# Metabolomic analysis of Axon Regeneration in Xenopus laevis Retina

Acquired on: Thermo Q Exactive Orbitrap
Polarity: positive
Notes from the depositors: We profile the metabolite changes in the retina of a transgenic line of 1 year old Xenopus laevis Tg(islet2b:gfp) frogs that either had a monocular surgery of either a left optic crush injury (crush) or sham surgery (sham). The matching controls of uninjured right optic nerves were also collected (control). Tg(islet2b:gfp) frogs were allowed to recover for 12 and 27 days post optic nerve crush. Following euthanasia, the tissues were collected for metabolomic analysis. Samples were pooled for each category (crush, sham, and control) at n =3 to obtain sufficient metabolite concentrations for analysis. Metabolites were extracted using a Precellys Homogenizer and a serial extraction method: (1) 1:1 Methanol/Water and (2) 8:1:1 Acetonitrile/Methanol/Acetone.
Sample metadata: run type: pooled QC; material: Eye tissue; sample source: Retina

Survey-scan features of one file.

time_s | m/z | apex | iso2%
766 | 581.366 | 1.0e5 | -
766 | 90.092 | 9.9e4 | -
766 | 405.053 | 9.4e4 | 34
766 | 620.436 | 9.3e4 | -
766 | 296.243 | 9.3e4 | -
766 | 330.315 | 9.2e4 | -
766 | 576.410 | 9.0e4 | -
766 | 139.123 | 9.0e4 | -
766 | 132.102 | 8.9e4 | -
766 | 255.156 | 8.7e4 | -
766 | 532.384 | 8.5e4 | -
766 | 116.107 | 8.5e4 | -
766 | 119.118 | 8.5e4 | -
766 | 664.463 | 8.3e4 | -
766 | 326.253 | 8.0e4 | -
766 | 280.300 | 8.0e4 | -
766 | 511.085 | 7.9e4 | -
766 | 344.228 | 7.8e4 | -
766 | 155.154 | 7.7e4 | -
766 | 85.077 | 7.6e4 | -
766 | 270.279 | 7.5e4 | -
766 | 202.180 | 7.4e4 | -
766 | 123.079 | 7.3e4 | -
766 | 254.284 | 7.2e4 | -
766 | 318.279 | 7.1e4 | -
766 | 312.289 | 7.1e4 | -
766 | 118.123 | 7.0e4 | -
766 | 99.092 | 7.0e4 | -
766 | 106.087 | 6.7e4 | -
766 | 315.178 | 6.7e4 | -
771 | 74.097 | 3.0e5 | -
771 | 105.043 | 1.0e5 | -
773 | 86.097 | 7.7e5 | -
773 | 105.111 | 3.2e5 | -
773 | 113.108 | 2.9e5 | -
773 | 83.061 | 2.1e5 | -
773 | 102.128 | 1.9e5 | -
773 | 88.113 | 1.7e5 | -
773 | 75.100 | 1.1e5 | -
773 | 95.061 | 1.0e5 | -
773 | 79.990 | 9.3e4 | -
781 | 104.107 | 3.8e5 | -
785 | 86.097 | 3.2e5 | -
786 | 273.167 | 1.4e6 | 1
786 | 102.092 | 1.2e6 | 1
786 | 352.182 | 9.9e5 | 3
786 | 105.043 | 9.9e5 | -
786 | 279.093 | 9.0e5 | -
786 | 263.089 | 8.7e5 | 5
786 | 332.331 | 6.0e5 | 3
786 | 113.108 | 4.8e5 | -
786 | 324.151 | 4.7e5 | -
786 | 353.145 | 4.5e5 | 3
786 | 298.310 | 4.5e5 | 2
786 | 277.114 | 4.4e5 | -
786 | 304.300 | 4.3e5 | -
786 | 256.300 | 3.8e5 | -
786 | 282.315 | 3.6e5 | 6
786 | 313.198 | 3.5e5 | -
786 | 331.209 | 3.5e5 | -
786 | 105.111 | 3.4e5 | -
786 | 144.982 | 3.2e5 | -
786 | 102.128 | 2.4e5 | -
786 | 300.326 | 2.4e5 | -
786 | 83.061 | 2.4e5 | -
786 | 279.084 | 2.4e5 | 11
786 | 88.113 | 2.3e5 | -
786 | 217.105 | 1.7e5 | -
786 | 146.118 | 1.7e5 | -
786 | 337.146 | 1.7e5 | -
786 | 146.980 | 1.5e5 | -
786 | 215.125 | 1.5e5 | -
786 | 371.092 | 1.4e5 | 6
786 | 125.108 | 1.4e5 | -
786 | 305.157 | 1.4e5 | -
786 | 360.362 | 1.4e5 | -
786 | 79.990 | 1.3e5 | -
786 | 308.243 | 1.3e5 | -
786 | 296.243 | 1.3e5 | -
786 | 261.131 | 1.2e5 | -
786 | 127.123 | 1.2e5 | -
786 | 167.154 | 1.1e5 | 8
786 | 203.175 | 1.1e5 | -
786 | 387.087 | 9.9e4 | 11
786 | 268.212 | 9.5e4 | -
786 | 251.185 | 9.4e4 | -
786 | 349.183 | 9.3e4 | -
786 | 196.206 | 9.0e4 | -
786 | 130.159 | 8.9e4 | -
786 | 132.102 | 8.5e4 | -
786 | 336.274 | 8.4e4 | -
786 | 346.310 | 8.2e4 | -
786 | 111.092 | 7.9e4 | -
786 | 296.295 | 7.9e4 | -
786 | 495.090 | 7.6e4 | 9
786 | 226.951 | 7.5e4 | -
786 | 255.157 | 6.8e4 | -
789 | 104.107 | 6.9e5 | -
794 | 284.331 | 1.0e6 | -
794 | 279.093 | 4.5e5 | 1
794 | 352.182 | 3.2e5 | -
794 | 273.167 | 3.2e5 | -
794 | 332.331 | 2.1e5 | -
794 | 298.310 | 1.8e5 | -
794 | 277.114 | 1.6e5 | -
794 | 324.151 | 1.6e5 | -
794 | 256.300 | 1.2e5 | -
794 | 300.326 | 9.7e4 | -
794 | 279.084 | 8.9e4 | -
794 | 215.125 | 8.9e4 | -
794 | 146.117 | 7.9e4 | -
796 | 74.097 | 2.8e5 | -
801 | 88.113 | 5.4e5 | -
801 | 103.095 | 1.3e5 | -
801 | 95.061 | 1.3e5 | -
801 | 100.112 | 8.1e4 | -
803 | 332.331 | 1.1e6 | 3
803 | 324.151 | 9.3e5 | -
803 | 298.310 | 9.1e5 | 2
803 | 113.108 | 8.4e5 | -
803 | 353.145 | 8.2e5 | 3
803 | 277.114 | 7.9e5 | -
803 | 304.299 | 7.3e5 | -
803 | 313.198 | 7.1e5 | -
803 | 282.315 | 6.9e5 | 6
803 | 331.209 | 6.8e5 | -
803 | 256.300 | 6.5e5 | -
803 | 83.061 | 5.4e5 | -
803 | 215.125 | 4.6e5 | -
803 | 300.326 | 4.5e5 | -
803 | 279.084 | 4.4e5 | 11
803 | 79.990 | 4.1e5 | -
803 | 337.146 | 3.8e5 | -
803 | 217.104 | 3.7e5 | -
803 | 296.243 | 3.3e5 | -
803 | 146.117 | 3.2e5 | -
803 | 371.092 | 2.9e5 | 11
803 | 261.131 | 2.8e5 | -
803 | 305.157 | 2.8e5 | -
803 | 360.362 | 2.7e5 | -
803 | 125.107 | 2.6e5 | -
803 | 127.123 | 2.6e5 | -
803 | 308.243 | 2.4e5 | -
803 | 75.100 | 2.4e5 | -
803 | 132.102 | 2.3e5 | -
803 | 387.087 | 2.2e5 | 11
803 | 255.156 | 2.0e5 | -
803 | 130.159 | 1.9e5 | -
803 | 203.175 | 1.9e5 | -
803 | 349.183 | 1.9e5 | -
803 | 268.212 | 1.9e5 | -
803 | 296.294 | 1.9e5 | -
803 | 336.274 | 1.8e5 | -
803 | 251.185 | 1.7e5 | -
803 | 196.206 | 1.7e5 | -
803 | 346.310 | 1.7e5 | -
803 | 495.090 | 1.6e5 | 10
803 | 342.101 | 1.6e5 | -
803 | 226.951 | 1.6e5 | -
803 | 271.151 | 1.6e5 | -
803 | 493.313 | 1.5e5 | -
803 | 111.092 | 1.5e5 | -
803 | 167.154 | 1.5e5 | -
803 | 341.266 | 1.5e5 | -
803 | 576.410 | 1.3e5 | -
803 | 118.123 | 1.2e5 | -
803 | 393.209 | 1.2e5 | -
803 | 312.289 | 1.2e5 | -
803 | 479.095 | 1.2e5 | -
803 | 537.339 | 1.2e5 | -
803 | 344.228 | 1.2e5 | -
803 | 620.436 | 1.1e5 | -
803 | 182.190 | 1.1e5 | -
803 | 581.365 | 1.0e5 | -
803 | 532.384 | 1.0e5 | -
803 | 240.180 | 9.9e4 | -
803 | 405.053 | 9.9e4 | 35
803 | 380.213 | 9.8e4 | -
803 | 250.201 | 9.8e4 | -
803 | 119.118 | 9.7e4 | -
803 | 155.144 | 9.7e4 | -
803 | 511.085 | 9.6e4 | -
803 | 330.315 | 9.5e4 | -
803 | 222.170 | 9.5e4 | -
803 | 173.078 | 9.5e4 | -
803 | 300.201 | 9.3e4 | -
803 | 391.193 | 9.1e4 | -
803 | 318.292 | 9.0e4 | 74
803 | 114.128 | 8.9e4 | -
803 | 270.279 | 8.7e4 | -
803 | 326.253 | 8.6e4 | -
803 | 139.123 | 8.6e4 | -
803 | 327.250 | 8.5e4 | -
803 | 280.300 | 8.5e4 | -
803 | 259.151 | 8.4e4 | -
803 | 254.284 | 8.3e4 | -
803 | 153.139 | 8.1e4 | -
803 | 202.180 | 8.1e4 | -
803 | 641.366 | 8.0e4 | -
803 | 625.392 | 8.0e4 | -
